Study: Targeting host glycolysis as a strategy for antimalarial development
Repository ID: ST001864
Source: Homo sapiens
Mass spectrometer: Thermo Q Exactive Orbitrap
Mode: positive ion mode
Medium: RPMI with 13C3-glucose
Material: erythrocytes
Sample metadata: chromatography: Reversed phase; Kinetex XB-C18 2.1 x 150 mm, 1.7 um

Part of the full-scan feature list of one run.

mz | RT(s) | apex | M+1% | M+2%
838.837 | 79 | 9.7e5 | - | -
797.739 | 79 | 7.8e5 | - | -
689.277 | 79 | 6.8e5 | - | -
797.002 | 79 | 8.5e6 | - | -
841.390 | 79 | 7.6e6 | 16 | -
721.241 | 79 | 7.4e6 | - | -
841.279 | 79 | 7.3e6 | 23 | -
721.336 | 79 | 7.3e6 | - | -
688.639 | 79 | 4.7e6 | - | -
721.097 | 79 | 4.6e6 | 125 | -
658.569 | 79 | 3.8e6 | - | -
658.699 | 79 | 3.6e6 | - | -
658.787 | 79 | 3.0e6 | - | -
688.775 | 79 | 2.5e6 | - | -
120.048 | 79 | 2.4e6 | - | -
757.001 | 79 | 2.0e6 | - | -
631.294 | 79 | 1.5e6 | - | -
658.918 | 79 | 1.5e6 | - | -
689.138 | 79 | 1.4e6 | - | -
756.555 | 79 | 1.4e6 | - | -
686.730 | 79 | 1.2e6 | - | -
720.666 | 79 | 1.1e6 | - | -
838.782 | 79 | 1.0e6 | - | -
796.106 | 79 | 7.5e5 | - | -
659.090 | 79 | 6.2e5 | - | -
79.022 | 80 | 2.5e9 | - | -
757.352 | 80 | 7.3e6 | - | -
841.223 | 80 | 7.1e6 | - | -
688.456 | 80 | 5.8e6 | - | -
688.685 | 80 | 4.9e6 | - | -
688.731 | 80 | 3.8e6 | - | -
841.056 | 80 | 2.9e6 | 129 | -
658.482 | 80 | 2.0e6 | - | -
757.602 | 80 | 2.0e6 | - | -
631.338 | 80 | 1.9e6 | - | -
720.623 | 80 | 1.4e6 | - | -
758.254 | 80 | 1.4e6 | - | -
837.998 | 80 | 1.4e6 | - | -
687.728 | 80 | 1.3e6 | - | -
720.575 | 80 | 1.3e6 | - | -
631.378 | 80 | 8.3e5 | - | -
794.578 | 80 | 8.2e5 | - | -
795.949 | 80 | 8.1e5 | - | -
796.949 | 81 | 7.5e6 | 18 | -
757.101 | 81 | 4.9e6 | - | -
658.742 | 81 | 4.0e6 | - | -
890.707 | 81 | 3.1e6 | - | -
688.320 | 81 | 2.8e6 | 54 | -
890.589 | 81 | 2.5e6 | - | -
721.575 | 81 | 1.9e6 | - | -
890.824 | 81 | 1.9e6 | - | -
841.725 | 81 | 1.9e6 | - | -
890.531 | 81 | 1.8e6 | - | -
840.499 | 81 | 1.6e6 | - | -
757.951 | 81 | 1.6e6 | - | -
631.255 | 81 | 1.6e6 | - | -
722.192 | 81 | 1.5e6 | - | -
722.051 | 81 | 1.4e6 | - | -
796.791 | 81 | 1.4e6 | - | -
838.723 | 81 | 1.1e6 | - | -
686.547 | 81 | 1.1e6 | - | -
754.954 | 81 | 8.4e5 | - | -
687.188 | 81 | 6.9e5 | - | -
756.251 | 81 | 6.8e5 | - | -
80.143 | 81 | 5.1e5 | - | -
890.766 | 81 | 2.4e6 | - | -
890.885 | 81 | 2.3e6 | - | -
393.286 | 81 | 2.0e6 | - | -
890.944 | 81 | 1.6e6 | - | -
754.902 | 81 | 1.4e6 | - | -
720.998 | 81 | 1.3e6 | - | -
719.286 | 81 | 1.0e6 | - | -
261.088 | 81 | 6.1e5 | - | -
655.435 | 81 | 5.3e5 | - | -
247.144 | 82 | 1.6e6 | - | -
794.893 | 82 | 1.4e6 | - | -
659.393 | 82 | 9.4e5 | - | -
166.502 | 82 | 5.5e5 | - | -
756.403 | 82 | 1.5e6 | - | -
421.317 | 82 | 1.2e6 | - | -
840.277 | 82 | 8.8e5 | - | -
79.022 | 83 | 3.5e9 | - | -
157.035 | 83 | 1.8e8 | 5 | 9
80.022 | 83 | 2.9e7 | - | -
144.988 | 83 | 6.3e6 | - | -
137.002 | 83 | 5.4e6 | - | -
246.931 | 83 | 2.5e6 | - | -
160.497 | 83 | 1.0e6 | - | -
83.017 | 83 | 8.1e5 | - | -
250.928 | 83 | 7.0e5 | - | -
143.990 | 83 | 7.0e5 | - | -
692.094 | 83 | 6.7e5 | - | -
158.035 | 84 | 2.9e6 | - | -
213.963 | 84 | 5.9e5 | - | -
79.022 | 84 | 3.5e9 | - | -
230.959 | 84 | 1.8e6 | - | -
287.979 | 84 | 1.7e6 | - | -
150.951 | 84 | 1.7e6 | - | -
81.015 | 84 | 1.1e6 | - | -
308.973 | 84 | 1.1e6 | - | -
209.965 | 84 | 1.1e6 | - | -
248.932 | 84 | 8.6e5 | - | -
277.950 | 84 | 7.8e5 | - | -
78.014 | 84 | 4.8e5 | - | -
145.988 | 85 | 1.9e6 | - | -
281.900 | 85 | 1.8e6 | - | -
283.897 | 85 | 1.4e6 | - | -
157.042 | 85 | 1.1e6 | - | -
146.986 | 85 | 1.0e6 | - | -
232.956 | 85 | 7.7e5 | - | -
178.946 | 85 | 6.2e5 | - | -
688.224 | 85 | 5.9e5 | - | -
130.159 | 85 | 5.0e5 | - | -
228.965 | 85 | 4.8e5 | - | -
185.993 | 85 | 4.4e5 | - | -
256.960 | 86 | 1.9e6 | - | -
146.007 | 86 | 1.8e6 | - | -
291.929 | 86 | 1.5e6 | - | -
176.009 | 86 | 1.4e6 | - | -
160.035 | 86 | 9.2e5 | - | -
184.995 | 86 | 5.3e5 | - | -
161.027 | 86 | 4.7e5 | - | -
259.984 | 86 | 3.6e5 | - | -
137.002 | 86 | 5.7e6 | - | -
167.487 | 86 | 2.2e6 | - | -
138.000 | 86 | 1.1e6 | - | -
240.988 | 86 | 8.8e5 | - | -
275.959 | 86 | 5.4e5 | - | -
153.489 | 87 | 1.7e6 | - | -
263.934 | 87 | 1.4e6 | - | -
116.035 | 87 | 1.1e6 | - | -
157.041 | 87 | 7.8e5 | - | -
473.120 | 87 | 7.0e5 | - | -
87.092 | 87 | 6.2e5 | - | -
265.931 | 87 | 5.8e5 | - | -
79.022 | 87 | 3.6e9 | 2 | 5
134.045 | 87 | 1.2e7 | 4 | -
273.963 | 87 | 3.3e6 | - | -
88.040 | 87 | 1.7e6 | - | -
245.968 | 87 | 1.6e6 | - | -
688.507 | 87 | 1.2e6 | - | -
107.001 | 87 | 6.6e5 | - | -
310.969 | 87 | 5.8e5 | - | -
154.487 | 87 | 4.5e5 | - | -
74.097 | 87 | 3.9e5 | - | -
167.954 | 87 | 3.7e5 | - | -
74.025 | 88 | 6.3e5 | - | -
293.926 | 88 | 6.2e5 | - | -
137.503 | 88 | 4.4e5 | - | -
427.095 | 88 | 3.8e5 | - | -
152.952 | 88 | 3.5e5 | - | -
65.995 | 89 | 1.1e6 | - | -
76.040 | 89 | 5.4e5 | - | -
81.018 | 89 | 1.7e8 | - | -
757.949 | 89 | 3.6e5 | - | -
79.022 | 90 | 3.4e9 | - | -
159.040 | 90 | 8.6e5 | - | -
258.961 | 90 | 5.1e5 | - | -
285.894 | 90 | 4.2e5 | - | -
260.956 | 90 | 3.4e5 | - | -
756.599 | 90 | 3.4e5 | - | -
157.035 | 92 | 1.4e8 | - | -
123.056 | 92 | 9.9e6 | 8 | -
150.059 | 92 | 9.0e5 | - | -
757.450 | 92 | 3.3e5 | - | -
86.097 | 92 | 4.3e6 | - | -
182.082 | 92 | 2.1e6 | 7 | -
133.105 | 92 | 1.1e6 | - | -
136.076 | 92 | 9.7e5 | - | -
79.003 | 92 | 9.3e5 | - | -
79.006 | 92 | 6.3e5 | - | -
165.055 | 92 | 5.7e5 | - | -
78.994 | 92 | 4.2e5 | - | -
797.161 | 93 | 6.1e5 | - | -
301.958 | 94 | 2.0e6 | - | -
144.988 | 94 | 6.7e5 | - | -
79.041 | 94 | 9.6e5 | - | -
841.224 | 94 | 5.8e5 | - | -
338.102 | 94 | 4.6e5 | - | -
157.084 | 95 | 3.8e5 | - | -
78.997 | 96 | 3.8e5 | - | -
88.077 | 96 | 3.5e5 | - | -
195.949 | 97 | 2.4e6 | - | -
223.944 | 97 | 1.4e6 | - | -
93.038 | 98 | 7.8e5 | - | -
79.022 | 99 | 2.7e9 | - | -
91.022 | 99 | 6.7e5 | - | -
797.213 | 99 | 3.3e5 | - | -
81.018 | 99 | 1.2e8 | - | -
76.040 | 99 | 4.6e5 | - | -
320.091 | 100 | 2.6e6 | 12 | -
721.289 | 101 | 3.8e5 | - | -
180.984 | 101 | 3.3e5 | - | -
81.018 | 101 | 1.1e8 | - | -
308.091 | 101 | 4.9e7 | 11 | 4
132.102 | 101 | 8.8e6 | - | -
330.073 | 101 | 2.2e6 | 11 | -
615.175 | 101 | 8.4e5 | - | -
247.144 | 101 | 7.7e5 | - | -
346.047 | 101 | 7.1e5 | - | -
